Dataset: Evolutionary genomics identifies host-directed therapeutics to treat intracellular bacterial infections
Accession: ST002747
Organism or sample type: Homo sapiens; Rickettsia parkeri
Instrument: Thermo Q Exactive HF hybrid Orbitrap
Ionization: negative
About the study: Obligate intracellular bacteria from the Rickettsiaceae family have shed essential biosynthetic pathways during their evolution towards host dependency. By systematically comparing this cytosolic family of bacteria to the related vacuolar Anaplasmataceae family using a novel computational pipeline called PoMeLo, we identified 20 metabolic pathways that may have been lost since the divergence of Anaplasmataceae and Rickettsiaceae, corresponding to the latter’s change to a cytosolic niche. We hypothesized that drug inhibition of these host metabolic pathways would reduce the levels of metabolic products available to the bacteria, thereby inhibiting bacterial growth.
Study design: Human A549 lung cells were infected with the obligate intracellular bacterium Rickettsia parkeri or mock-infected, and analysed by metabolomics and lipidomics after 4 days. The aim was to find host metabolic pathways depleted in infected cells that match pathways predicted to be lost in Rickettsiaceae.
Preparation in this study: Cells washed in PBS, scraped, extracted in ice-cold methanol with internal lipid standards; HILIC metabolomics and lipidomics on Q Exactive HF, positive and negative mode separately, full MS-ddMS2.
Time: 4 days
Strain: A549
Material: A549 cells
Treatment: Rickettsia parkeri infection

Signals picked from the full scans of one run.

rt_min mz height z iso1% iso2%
6.20 274.0933 4.4e5 - - -
6.20 227.0673 2.3e5 - - -
6.20 316.1666 1.6e5 1 22 -
6.20 119.0540 1.6e5 - - -
6.20 171.0330 1.3e5 - - -
6.20 441.2357 1.2e5 - - -
6.20 183.0774 1.0e5 - - -
6.23 449.1429 2.2e5 1 26 -
6.23 351.1439 2.0e5 1 14 33
6.23 378.1632 9.7e4 - - -
6.24 90.9872 2.5e5 - - -
6.24 439.1140 1.7e5 - - -
6.24 403.1372 1.3e5 1 23 -
6.24 361.1731 1.2e5 1 16 -
6.25 107.9938 2.8e5 - - -
6.27 80.9749 9.2e5 - - -
6.27 150.0519 5.3e5 - - -
6.27 330.0692 5.1e5 1 12 -
6.27 335.0610 4.1e5 - - -
6.27 413.0039 3.9e5 1 15 -
6.27 255.1058 3.5e5 - - -
6.27 82.9719 3.0e5 - - -
6.27 225.0195 2.3e5 - - -
6.27 245.0770 2.3e5 - - -
6.27 140.0231 2.3e5 - - -
6.27 131.9914 2.0e5 - - -
6.27 252.0384 1.8e5 - - -
6.27 208.9345 1.5e5 - - -
6.27 235.0482 1.3e5 - - -
6.27 158.9909 1.2e5 - - -
6.27 313.0791 1.2e5 - - -
6.27 61.9882 1.1e6 - - -
6.27 96.9696 5.6e5 - - -
6.27 87.0088 4.1e5 - - -
6.27 157.0133 2.6e5 - - -
6.27 135.0310 1.6e5 - - -
6.27 557.1364 1.1e5 - - -
6.28 129.9943 3.2e5 - - -
6.29 535.1545 3.7e5 1 25 6
6.29 256.0987 2.8e5 - - -
6.29 227.0165 2.2e5 - - -
6.29 254.0355 1.3e5 - - -
6.30 402.9748 1.1e5 - - -
6.31 348.1929 1.7e5 1 21 -
6.31 381.0663 1.1e5 - - -
6.31 161.0455 9.2e5 1 9 -
6.32 261.1278 1.2e5 - - -
6.33 303.0501 1.2e6 1 12 33
6.33 899.5070 9.6e4 - - -
6.33 571.1313 1.6e5 - - -
6.33 365.0504 1.6e5 - - -
6.34 90.9882 2.4e5 - - -
6.35 325.0321 1.3e5 - - -
6.36 61.9882 1.2e6 - - -
6.36 170.9968 2.8e5 - - -
6.36 499.1254 1.6e5 1 20 -
6.36 126.8808 1.4e5 - - -
6.36 578.3470 1.2e5 1 32 -
6.36 191.8550 1.0e5 - - -
6.36 187.8609 1.1e6 - - -
6.36 189.8580 6.2e5 - - -
6.36 170.8707 2.6e5 - - -
6.36 166.8331 1.8e5 - - -
6.36 172.8678 1.8e5 - - -
6.36 546.2842 1.4e5 1 31 -
6.36 524.3007 9.8e4 - - -
6.37 538.3154 1.1e5 1 29 -
6.37 433.1003 1.0e5 - - -
6.38 233.0067 1.1e5 - - -
6.38 121.0294 6.7e5 1 8 -
6.38 290.8921 4.3e5 1 12 67
6.38 195.9921 1.3e5 - - -
6.38 163.8395 1.3e5 - - -
6.38 295.1121 9.7e4 - - -
6.39 649.3366 2.9e5 1 37 18
6.39 544.2678 2.4e5 1 26 -
6.39 259.8161 1.3e5 - - -
6.40 550.3155 1.4e5 1 27 -
6.40 197.8079 1.0e5 - - -
6.41 126.8809 1.4e5 - - -
6.41 126.9049 6.1e5 - - -
6.41 257.8192 3.6e5 - - -
6.41 520.2683 3.0e5 1 30 -
6.41 712.4369 1.0e5 1 35 -
6.43 635.3208 2.6e5 1 36 -
6.43 645.3053 1.7e5 1 39 -
6.43 647.3211 1.6e5 1 40 -
6.43 314.2086 1.1e5 - - -
6.44 69.0349 1.8e5 - - -
6.44 69.0361 1.1e5 - - -
6.45 624.2254 1.2e5 1 38 -
6.46 237.0648 7.3e5 1 9 35
6.46 187.9417 3.3e5 - - -
6.46 285.0005 2.0e5 - - -
6.46 317.0066 1.5e5 - - -
6.46 289.0864 1.4e5 - - -
6.46 259.1298 1.1e5 - - -
6.46 643.2898 1.1e5 1 42 -
6.46 191.0197 1.1e5 - - -
6.46 264.0837 6.1e5 1 8 -
6.46 510.3200 2.7e5 1 21 -
6.46 232.9312 2.6e5 - - -
6.46 267.0211 2.6e5 - - -
6.46 294.0403 1.4e5 - - -
6.46 315.0811 1.2e5 - - -
6.46 609.3052 1.2e5 1 26 -
6.46 229.9371 1.2e5 - - -
6.46 302.9911 1.1e5 - - -
6.47 61.9882 1.3e6 - - -
6.47 123.0563 1.2e5 - - -
6.47 510.2846 1.1e5 - - -
6.48 197.0567 4.2e5 1 13 -
6.48 607.2894 3.3e5 1 40 -
6.48 330.9694 2.1e5 1 10 -
6.48 299.0163 1.0e5 - - -
6.48 153.0668 9.6e4 - - -
6.48 595.2894 9.0e5 1 32 -
6.48 150.0420 8.7e5 1 5 -
6.48 299.0319 2.5e5 - - -
6.48 126.8808 1.1e5 - - -
6.48 320.9406 1.1e5 - - -
6.49 257.8192 4.9e5 - - -
6.49 255.8222 4.8e5 - - -
6.49 259.8161 1.5e5 - - -
6.49 173.0040 1.4e5 - - -
6.49 197.8079 1.1e5 - - -
6.49 317.8301 1.0e5 - - -
6.50 187.8609 8.7e5 1 4 66
6.50 158.8466 3.5e5 - - -
6.50 166.8331 1.7e5 1 12 -
6.50 625.3363 1.5e5 1 40 -
6.50 315.8333 1.4e5 - - -
6.51 61.9882 1.2e6 - - -
6.51 496.2685 1.2e6 1 27 4
6.51 128.8780 1.2e5 - - -
6.51 593.2737 6.4e5 1 32 -
6.53 66.5921 3.6e5 - - -
6.53 66.5930 2.5e5 - - -
6.53 265.1324 1.8e5 1 13 -
6.53 667.3083 1.5e5 1 36 -
6.53 149.8302 1.4e5 - - -
6.53 699.2457 1.3e5 1 38 -
6.53 599.0586 1.1e5 1 28 -
6.53 149.8341 1.1e5 - - -
6.53 66.7036 1.0e5 - - -
6.55 144.0301 1.4e5 - - -
6.56 61.9882 1.1e6 - - -
6.56 569.2734 6.5e5 1 24 -
6.56 90.9881 2.4e5 - - -
6.56 166.8331 1.6e5 - - -
6.56 585.3053 1.1e5 1 29 -
6.57 258.9159 1.2e5 - - -
6.58 91.0193 2.5e5 - - -
6.59 263.1401 8.9e5 1 14 -
6.59 190.0178 1.3e5 - - -
6.60 299.1168 1.1e5 - - -
6.60 261.1278 3.8e5 1 11 -
6.60 91.0205 1.7e5 - - -
6.60 265.1324 2.8e5 - - -
6.61 264.1489 1.3e5 - - -
6.61 182.8965 9.9e4 - - -
6.61 187.8609 8.2e5 1 3 58
6.61 170.8707 5.1e5 - - -
6.61 180.8995 3.2e5 - - -
6.61 172.8677 3.0e5 - - -
6.61 126.8809 2.7e5 - - -
6.61 315.8333 1.9e5 - - -
6.61 128.8780 1.5e5 - - -
6.61 102.9568 1.4e5 - - -
6.61 136.9097 1.2e5 - - -
6.61 317.8301 1.1e5 - - -
6.62 265.8508 1.9e5 - - -
6.63 297.8691 5.9e5 - - -
6.63 299.8660 4.7e5 - - -
6.63 181.8374 3.9e5 - - -
6.63 261.8924 3.0e5 - - -
6.63 215.8682 2.4e5 - - -
6.63 263.8893 1.7e5 - - -
6.63 217.8654 1.7e5 - - -
6.63 301.8628 1.4e5 - - -
6.63 203.8441 1.4e5 - - -
6.64 198.8082 5.3e5 - - -
6.64 209.8336 4.8e5 - - -
6.64 196.8113 4.7e5 - - -
6.64 179.8403 3.6e5 - - -
6.64 221.9028 3.0e5 - - -
6.64 327.1349 2.9e5 1 20 -
6.64 154.9280 2.5e5 - - -
6.64 150.8865 2.2e5 - - -
6.64 125.8729 2.1e5 - - -
6.64 152.8835 1.8e5 - - -
6.64 164.7962 1.4e5 - - -
6.64 127.8700 1.0e5 - - -
6.64 223.8998 9.8e4 - - -
6.64 166.8329 8.0e5 - - -
6.64 258.8188 4.1e5 1 14 36
6.64 253.8266 3.8e5 - - -
6.64 293.1506 3.2e5 1 19 -
6.64 261.8131 2.6e5 - - -
6.64 363.1117 2.1e5 1 21 26
